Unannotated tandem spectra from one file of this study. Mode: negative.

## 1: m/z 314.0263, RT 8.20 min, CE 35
178.051|5  200.033|15  220.039|34  221.043|3  246.038|100  247.042|8  267.947|16  268.021|50  268.953|2  269.024|3  269.975|2

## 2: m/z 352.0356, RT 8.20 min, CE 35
262.003|23  262.858|3  306.029|100  307.033|9  307.929|7

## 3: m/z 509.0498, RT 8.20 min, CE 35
308.009|6  440.888|2  441.061|100  442.065|18  463.043|20  464.048|3

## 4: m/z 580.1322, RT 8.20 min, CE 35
379.091|100  380.094|13  401.074|4  533.953|2

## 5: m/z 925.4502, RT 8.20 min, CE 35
408.197|3  462.208|11  463.211|3  519.229|15  520.232|4  534.229|6  559.224|3  576.250|100  577.253|28  612.276|2  647.287|7  648.290|2  739.386|3  865.417|2  883.429|9  884.431|6  904.402|3  908.424|3  909.424|2

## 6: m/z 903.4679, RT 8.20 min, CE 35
440.226|3  443.237|8  494.236|3  497.247|6  512.247|8  554.268|43  555.271|8  572.280|2  590.294|3  625.306|6  643.315|2  717.404|5  729.357|9  730.359|2  747.367|29  748.370|8  841.468|3  843.436|16  844.438|6  861.446|54  862.449|18  868.432|4  885.457|100  886.456|40  887.444|4

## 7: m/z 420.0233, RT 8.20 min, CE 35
240.026|3  242.022|4  308.009|7  332.901|3  352.035|100  352.854|5  353.038|10  372.955|5  373.958|3  374.017|10  401.073|4

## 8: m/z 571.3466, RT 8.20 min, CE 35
230.151|3  256.131|13  339.204|16  340.188|62  341.191|7  357.215|4  382.246|4  383.229|5  400.257|74  401.260|10  426.236|21  427.240|3  466.303|3  502.861|2  510.293|100  511.296|16  535.324|2  551.319|9  553.335|27  554.338|5

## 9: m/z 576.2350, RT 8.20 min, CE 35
167.046|4  198.059|3  239.067|28  259.076|100  260.079|7  277.086|6  298.140|17  316.151|4  318.149|5  326.117|3  370.107|59  371.111|6  388.118|73  389.121|6  429.181|6  440.888|7  508.875|4  540.213|12  558.223|82  559.226|12

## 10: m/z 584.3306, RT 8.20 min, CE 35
187.109|4  268.167|7  286.177|3  297.146|21  396.214|7  426.272|2  438.272|21  439.275|4  456.283|71  457.287|11  474.293|33  475.297|5  482.262|3  494.802|6  510.293|5  516.816|3  528.303|53  529.307|10  548.308|5  554.319|52  555.322|9  566.319|100  567.322|21

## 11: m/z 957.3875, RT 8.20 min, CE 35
352.034|6  530.170|5  548.155|26  549.158|2  566.166|18  591.162|24  592.165|2  608.188|56  609.189|9  618.205|2  637.202|4  644.214|29  645.215|2  662.197|13  679.225|7  697.236|10  701.235|5  702.230|2  794.302|9  795.302|12  849.302|2  865.325|4  866.328|12  869.497|5  897.354|100  898.356|31  912.389|4  913.393|24  914.392|5  915.365|97  916.366|32  922.349|8  938.372|3  939.376|47  940.363|70  941.362|20

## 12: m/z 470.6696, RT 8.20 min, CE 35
185.058|22  253.084|2  265.131|2  283.142|20  284.146|2  296.089|5  314.100|5  380.158|15  381.161|3  394.090|2  397.184|66  398.187|11  411.116|9  412.098|7  429.126|18  430.129|4  446.154|2  452.659|100  453.158|49  453.660|14  461.663|27  462.164|7

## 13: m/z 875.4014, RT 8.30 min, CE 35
593.315|25  594.319|8  605.315|4  623.326|25  624.329|6  773.360|2  797.349|4  821.366|3  829.376|15  829.877|21  830.379|4  835.376|7  835.873|5  836.377|13  836.878|3  838.381|10  838.883|7  844.381|100  844.882|79  845.384|34  845.884|3  851.390|44  851.890|39  852.392|7  853.386|45  853.888|30  854.387|18  857.391|14  857.886|21  858.384|18  858.883|2  860.394|33  860.896|21  861.396|10  866.394|22  866.895|6

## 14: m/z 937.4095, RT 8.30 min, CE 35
776.340|4  776.841|3  798.352|7  798.853|5  816.338|4  820.368|6  820.866|5  838.319|5  862.362|3  862.865|3  871.367|7  871.870|4  875.371|2  884.375|13  884.877|12  885.378|5  893.381|38  893.882|33  894.383|11  897.384|5  897.882|6  898.381|4  906.389|37  906.889|33  907.389|11  910.391|2  915.394|100  915.895|76  916.396|24  919.396|7  919.894|8

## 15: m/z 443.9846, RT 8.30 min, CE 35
174.956|2  307.856|2  308.009|18  375.022|3  375.843|3  375.996|100  376.866|3  376.939|5  377.000|11  397.062|7  397.861|4  397.905|3  397.978|36  398.054|4  398.982|4  399.048|5  399.888|9  415.870|3

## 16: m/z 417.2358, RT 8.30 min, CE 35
199.108|2  325.224|10  330.203|37  331.206|4  343.235|2  348.940|11  349.081|4  355.234|4  357.214|6  369.214|10  370.922|9  387.224|100  388.228|13  399.224|20

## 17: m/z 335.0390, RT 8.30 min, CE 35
112.016|17  135.006|98  136.009|3  153.016|20  166.996|3  169.011|3  175.037|4  188.949|2  197.006|67  198.010|3  198.936|2  199.058|14  203.032|19  208.953|2  244.929|3  267.046|2  278.889|2  288.967|4  289.886|8  290.889|13  291.048|100  292.052|7  306.978|9  307.896|4

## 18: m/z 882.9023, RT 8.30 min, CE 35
765.347|3  778.357|3  787.358|2  787.860|6  800.369|2  807.857|3  808.359|3  809.372|6  816.859|4  820.862|5  829.869|8  830.369|14  830.872|5  838.874|31  839.375|23  839.877|7  842.874|12  843.377|12  851.882|62  852.383|47  852.885|14  860.887|100  861.388|69  861.889|19  864.889|23  865.389|20  865.889|6  873.893|11  874.395|3

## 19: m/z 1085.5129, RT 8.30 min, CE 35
894.433|4  895.417|17  896.417|3  912.443|12  913.446|3  938.458|3  956.468|22  997.458|7  1011.473|6  1023.474|32  1024.479|3  1041.484|100  1042.485|22  1055.500|7  1067.500|17  1068.506|4

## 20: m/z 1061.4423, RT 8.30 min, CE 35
593.256|4  946.417|6  969.397|3  970.401|3  981.393|11  982.379|19  983.379|3  999.405|72  1000.407|26  1013.420|7  1017.414|13  1025.421|14  1026.411|16  1027.407|5  1043.430|100  1044.433|29

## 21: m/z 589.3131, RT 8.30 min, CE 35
553.335|100  554.338|20

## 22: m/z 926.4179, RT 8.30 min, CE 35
765.347|5  765.849|4  778.856|2  787.361|9  787.862|6  788.363|2  809.374|10  809.875|7  810.376|2  816.337|4  860.376|3  860.878|3  873.385|11  873.886|10  874.387|5  882.390|31  882.891|27  883.393|8  886.393|5  886.891|5  887.391|3  895.398|42  895.898|37  896.399|14  899.400|2  904.403|100  904.904|78  905.405|25  908.404|8  908.903|9  909.403|4  917.410|3

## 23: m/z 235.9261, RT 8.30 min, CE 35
101.941|30  145.931|100

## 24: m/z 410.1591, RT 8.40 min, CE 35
109.066|4  152.996|3  153.056|15  185.082|26  224.069|6  242.080|4  289.048|3  351.085|22  352.088|2  378.132|100  379.135|12

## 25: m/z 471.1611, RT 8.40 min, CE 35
185.056|2  283.141|2  380.157|8  397.184|3  412.099|18  452.657|3  453.150|15  453.651|6  461.663|12  462.155|100  462.656|36  463.158|7

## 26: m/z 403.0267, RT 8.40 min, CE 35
264.994|4  335.038|100  336.042|11  359.983|3  366.975|3

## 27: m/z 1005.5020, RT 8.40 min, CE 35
369.178|4  498.220|7  634.331|3  730.389|2  814.457|4  858.446|34  859.449|7  876.457|100  877.460|22  987.489|7  988.486|2

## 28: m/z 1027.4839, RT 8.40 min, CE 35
373.149|3  391.159|6  520.202|14  752.371|2  858.445|2  880.428|13  881.427|3  898.439|100  899.442|19

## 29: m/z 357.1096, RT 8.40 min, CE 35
178.051|100  179.054|8  187.109|3  266.908|7  284.922|12  290.028|31  290.065|6  297.146|3  310.950|4  311.999|2  312.841|6  313.093|13  328.923|3  337.078|4  338.174|2

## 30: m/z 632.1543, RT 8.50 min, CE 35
568.137|9  569.141|3  586.147|100  587.150|18

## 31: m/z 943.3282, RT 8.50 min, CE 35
526.143|10  527.146|12  528.148|5  908.309|21  909.310|16  926.320|100  927.322|66  928.323|9

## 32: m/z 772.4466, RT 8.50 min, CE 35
297.146|6  456.283|8  474.293|100  475.297|14  566.319|4  584.330|55  585.333|10  626.388|6  644.398|88  645.401|18  698.409|8  736.425|3  754.434|62  755.438|16

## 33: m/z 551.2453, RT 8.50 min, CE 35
231.075|9  249.085|100  250.089|6  323.134|5  328.091|3  329.076|6  346.102|63  347.105|5  364.112|15  420.150|39  421.153|4  504.918|2  533.233|23  534.218|26  534.268|27  535.222|4

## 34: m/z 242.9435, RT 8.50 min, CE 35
155.915|6  174.956|100  175.959|2

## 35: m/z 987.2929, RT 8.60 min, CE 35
358.063|3  451.108|3  473.090|14  552.095|2  570.106|34  571.110|3  588.117|10  592.200|3  605.143|3  636.164|5  654.174|14  667.122|3  685.132|8  783.216|13  784.218|2  894.249|2  912.259|5  951.269|14  952.267|3  967.284|8  969.280|100  970.282|20

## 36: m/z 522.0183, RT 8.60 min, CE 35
368.006|15  369.009|3  386.017|3  430.006|15  431.009|3  454.030|11  454.881|2  476.012|100  477.015|14

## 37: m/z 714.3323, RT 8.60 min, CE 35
534.268|13  535.270|2  552.278|25  553.281|3  576.278|18  577.281|4  594.289|100  595.291|17  606.289|7  624.299|25  625.302|4  636.299|3  654.309|3  678.309|6  696.320|29  697.323|5

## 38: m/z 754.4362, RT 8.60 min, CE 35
297.146|23  315.157|14  339.204|8  357.215|20  358.217|2  400.258|3  414.225|4  426.273|2  438.272|17  439.277|2  456.283|54  457.287|8  467.252|12  474.293|4  510.293|5  566.319|29  567.323|5  570.362|3  584.331|8  596.378|3  608.377|12  626.388|95  627.391|18  644.398|56  645.401|11  652.367|6  680.397|10  681.401|3  692.435|2  698.409|64  699.412|14  718.416|3  724.424|45  725.429|11  736.424|100  737.427|26

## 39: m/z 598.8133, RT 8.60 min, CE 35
484.264|10  484.766|6  533.264|9  533.766|4  565.796|4  566.297|3  574.801|3  575.303|2  580.801|7  581.302|5  589.806|100  590.307|51  590.809|11

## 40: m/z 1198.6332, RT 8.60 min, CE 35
951.525|6  952.524|2  969.536|17  970.538|4  979.557|4  1023.547|2  1049.526|9  1050.529|2  1067.536|51  1068.538|11  1126.588|2  1132.602|2  1162.609|8  1163.610|2  1180.620|100  1181.623|24
